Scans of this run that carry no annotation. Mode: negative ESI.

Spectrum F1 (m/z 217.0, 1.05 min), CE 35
mz,intensity
107.9,27
112.4,16
118.2,15
132.3,67
132.9,10
148.1,21
148.7,13
155.4,12
156.4,52
168.4,15
172.6,63
176.4,100
177.0,6
188.3,19
196.4,100
198.4,33

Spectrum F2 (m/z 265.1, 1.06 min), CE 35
mz,intensity
109.3,20
109.9,5
112.3,19
130.3,13
132.4,16
136.3,16
138.1,15
156.4,9
160.2,37
172.4,11
174.0,9
176.2,17
178.2,34
180.4,28
180.9,13
194.2,7
198.3,33
202.1,10
204.2,27
216.3,64
220.3,31
224.6,41
244.5,100
245.0,26
245.9,21
246.5,9

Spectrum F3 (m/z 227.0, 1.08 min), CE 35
mz,intensity
134.2,4
138.4,4
142.1,17
142.7,6
152.5,4
154.2,12
162.5,100
166.4,9
178.6,16
182.6,24
186.3,36
198.6,9
206.6,63

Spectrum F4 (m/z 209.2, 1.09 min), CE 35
mz,intensity
118.3,14
120.3,43
124.1,30
140.4,22
142.3,28
144.3,100
145.1,6
148.1,49
150.3,7
154.1,9
160.3,12
162.3,6
164.3,86
165.3,6
172.4,82
173.4,9
180.2,39
180.8,4
188.2,9
188.7,17
190.2,10
209.3,68

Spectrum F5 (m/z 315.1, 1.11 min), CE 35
mz,intensity
112.3,38
116.2,23
160.3,18
163.2,5
166.9,15
168.3,22
184.0,14
186.5,40
187.3,22
190.0,5
200.8,3
210.3,66
212.6,21
216.3,3
224.3,4
226.3,22
227.1,5
228.3,17
230.4,44
234.3,43
236.4,22
248.3,25
250.3,8
254.5,25
266.4,23
268.5,38
270.3,9
274.3,40
294.3,100
296.1,38

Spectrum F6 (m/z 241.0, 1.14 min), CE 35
mz,intensity
116.3,20
130.3,12
132.4,100
136.3,17
150.2,43
152.3,18
154.3,40
156.2,31
158.4,20
160.2,12
162.2,4
172.4,19
176.4,14
192.5,26
194.4,18
196.4,56
198.2,6
200.2,3
201.2,4
220.5,76
221.8,5

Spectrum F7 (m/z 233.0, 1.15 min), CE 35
mz,intensity
116.1,3
132.1,7
166.5,7
168.0,4
172.4,5
186.5,25
192.9,9
196.4,7
204.6,6
212.6,24
214.3,100

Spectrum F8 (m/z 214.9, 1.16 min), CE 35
mz,intensity
128.2,7
154.3,13
155.4,21
156.4,100
157.2,21
194.4,16
196.3,6

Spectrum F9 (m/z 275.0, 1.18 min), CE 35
mz,intensity
116.2,22
122.5,16
132.1,7
142.4,59
146.4,14
154.2,22
160.6,41
167.1,4
170.3,82
180.4,12
190.9,11
206.4,20
208.4,16
210.2,55
214.4,62
226.6,19
227.9,8
229.9,22
232.2,53
233.2,19
234.4,64
234.9,12
246.4,14
254.4,100
256.4,27

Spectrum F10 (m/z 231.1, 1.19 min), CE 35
mz,intensity
116.2,13
124.2,6
132.2,38
136.4,10
140.3,17
142.3,24
162.3,10
166.3,10
170.4,32
172.2,13
182.4,25
184.4,68
186.4,6
190.3,26
202.4,11
210.4,100

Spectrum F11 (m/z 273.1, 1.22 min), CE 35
mz,intensity
116.2,17
142.3,28
143.1,4
148.1,4
164.4,23
166.4,20
168.3,16
170.4,72
180.3,74
190.4,29
192.4,14
204.3,34
208.3,33
210.8,9
212.3,20
213.9,22
228.4,42
232.4,83
244.0,6
252.4,100
273.4,19

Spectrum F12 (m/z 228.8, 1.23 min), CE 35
mz,intensity
100.0,4
112.2,9
116.3,9
120.2,9
140.4,29
142.3,11
156.5,12
160.4,24
164.3,46
168.1,22
169.1,9
180.8,16
182.2,29
182.6,9
184.5,10
188.5,42
200.3,12
208.4,100
210.1,28
213.7,24

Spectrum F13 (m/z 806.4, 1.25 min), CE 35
mz,intensity
308.7,36
310.6,16
327.7,32
370.4,36
371.4,72
393.2,24
402.6,28
406.4,40
422.4,24
440.3,8
445.8,48
448.4,56
454.4,100
470.6,48
492.6,44
536.4,20
540.2,84
561.6,12
601.4,12
602.6,24
617.6,24
622.5,80
630.5,40
664.6,48
668.3,8
676.5,36
710.6,12
724.3,60
786.8,24
788.8,8

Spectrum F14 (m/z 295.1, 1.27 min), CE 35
mz,intensity
136.6,8
170.1,3
178.3,15
182.6,14
190.5,8
191.1,9
206.0,5
210.4,15
216.8,4
220.4,12
226.1,11
226.6,16
230.3,39
231.1,11
233.3,7
234.5,35
235.6,8
237.7,17
250.5,12
254.4,100
266.2,14
274.4,37
276.3,39
279.5,13

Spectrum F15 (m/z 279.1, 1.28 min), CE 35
mz,intensity
112.3,10
114.4,7
124.2,8
132.3,11
150.3,8
166.2,15
174.2,8
180.2,3
190.4,10
190.9,6
192.4,9
194.5,7
214.1,5
214.5,27
216.0,7
218.4,23
230.6,16
232.3,100
233.0,11
234.4,26
238.7,7
258.2,53
279.4,15

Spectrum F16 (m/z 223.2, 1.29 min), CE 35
mz,intensity
116.3,65
120.4,36
126.3,5
134.5,5
138.5,33
140.3,35
154.3,12
155.3,5
158.0,16
158.6,29
166.3,10
174.6,30
178.5,93
182.4,95
194.7,8
202.5,100

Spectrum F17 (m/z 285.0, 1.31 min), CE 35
mz,intensity
132.5,15
136.3,29
146.9,17
152.8,10
154.5,29
156.3,38
160.1,25
178.4,87
180.3,98
182.0,12
196.1,38
198.1,25
204.3,60
208.3,21
210.5,38
211.2,15
212.4,29
216.2,100
220.5,29
224.0,12
238.3,25
240.5,19
244.4,90
256.3,62
264.4,87

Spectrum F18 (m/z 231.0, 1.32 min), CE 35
mz,intensity
116.1,19
124.1,4
128.3,8
132.1,85
136.1,4
138.3,6
140.5,31
144.6,6
147.1,10
148.4,7
162.4,19
182.6,42
184.4,95
186.4,9
190.3,39
190.8,20
202.2,13
210.5,100
231.3,7

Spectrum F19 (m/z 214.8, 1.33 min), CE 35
mz,intensity
154.1,4
155.3,6
156.4,14
157.4,1
166.7,2
194.3,2
214.5,100

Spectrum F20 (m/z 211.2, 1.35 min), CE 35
mz,intensity
102.3,13
126.4,7
138.3,10
140.1,10
142.2,6
146.2,17
152.4,12
154.3,21
155.3,42
157.3,12
162.4,12
166.5,100
170.3,99
172.5,19
182.5,21
190.3,49
211.2,17

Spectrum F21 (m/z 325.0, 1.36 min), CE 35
mz,intensity
112.2,9
156.3,7
166.4,6
170.3,7
184.4,5
192.2,7
194.2,10
200.4,12
212.4,9
216.4,16
218.1,4
220.5,26
228.7,15
240.3,5
242.1,6
244.2,7
244.8,9
252.6,7
256.3,6
260.1,16
264.5,13
280.4,12
284.4,28
286.4,5
304.5,100
305.2,10
306.4,32
309.3,3

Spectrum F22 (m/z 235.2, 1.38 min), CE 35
mz,intensity
116.3,12
122.5,9
126.4,28
130.0,4
132.2,7
140.6,7
144.1,9
146.5,18
149.7,11
150.2,18
150.9,5
166.0,4
166.5,9
170.4,27
171.4,88
191.1,13
194.3,48
206.5,34
214.3,70
216.4,100

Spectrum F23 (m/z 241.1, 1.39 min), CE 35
mz,intensity
104.1,16
116.3,31
130.2,36
131.3,5
132.4,64
136.3,69
151.0,23
152.4,9
154.2,47
156.1,16
156.7,6
157.3,8
158.3,29
164.2,10
176.6,51
180.3,21
192.5,27
194.4,13
196.3,45
220.5,100

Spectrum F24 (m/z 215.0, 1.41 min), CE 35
mz,intensity
154.4,21
155.3,100
156.4,51
215.4,47

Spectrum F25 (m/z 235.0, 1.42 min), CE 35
mz,intensity
108.4,14
120.0,5
128.4,37
130.3,42
132.2,21
134.2,42
136.1,23
140.5,14
146.2,9
150.4,67
166.3,11
166.9,9
168.6,12
170.3,18
170.7,17
171.4,39
188.6,17
190.1,11
194.4,79
206.9,9
214.3,95
215.2,7
216.3,100
235.2,13

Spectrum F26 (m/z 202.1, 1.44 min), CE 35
mz,intensity
164.1,100
165.2,6
166.2,26

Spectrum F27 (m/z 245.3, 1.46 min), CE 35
mz,intensity
124.5,7
152.2,4
152.6,3
156.5,30
160.2,6
160.7,3
162.3,3
176.4,16
180.2,25
182.9,19
184.5,9
186.2,8
187.0,7
196.1,11
198.2,45
199.1,3
200.5,13
204.2,100
205.2,7
208.2,16
216.1,6
216.6,13
224.2,54

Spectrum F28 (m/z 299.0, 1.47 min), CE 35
mz,intensity
194.9,69
214.2,100
263.1,62

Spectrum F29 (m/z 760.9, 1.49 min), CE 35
mz,intensity
306.5,4
325.4,5
334.6,5
350.2,14
371.0,12
372.3,7
392.6,21
416.4,7
428.2,9
448.6,14
472.5,12
474.4,14
478.5,5
484.4,4
500.5,25
516.6,18
546.6,25
552.5,21
554.5,4
580.8,5
624.6,23
628.5,11
642.4,18
680.6,7
700.6,14
740.6,11
742.6,9
760.7,100

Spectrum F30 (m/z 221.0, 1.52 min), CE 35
mz,intensity
104.4,13
108.5,18
118.4,26
132.3,18
136.2,24
148.9,4
152.3,56
154.3,100
160.3,12
162.4,12
172.3,21
172.8,6
174.4,19
176.4,53
180.4,36
192.4,37
200.3,46

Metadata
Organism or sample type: Mus musculus
Mass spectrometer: ABI Sciex 5500 QTrap
Study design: Lipidomics of mouse embryonic lenses at E18.5 comparing Gpx4 knockout with wild type to test how GPX4 loss affects phospholipids and oxidized phospholipids. Four pooled lens samples per genotype were each acquired with three scan types.
Time: embryonic day 18.5
Method: EMS with IDA, negative mode, C18
Material: embryonic eye lens
Genotype: Gpx4 knockout
Sample: chromatography: Reversed phase; Thermo Accucore C18 (100 x 4.6mm, 2um)
Dataset: Deficiency in glutathione peroxidase 4 (GPX4) results in abnormal lens development and newborn cataract
Accession: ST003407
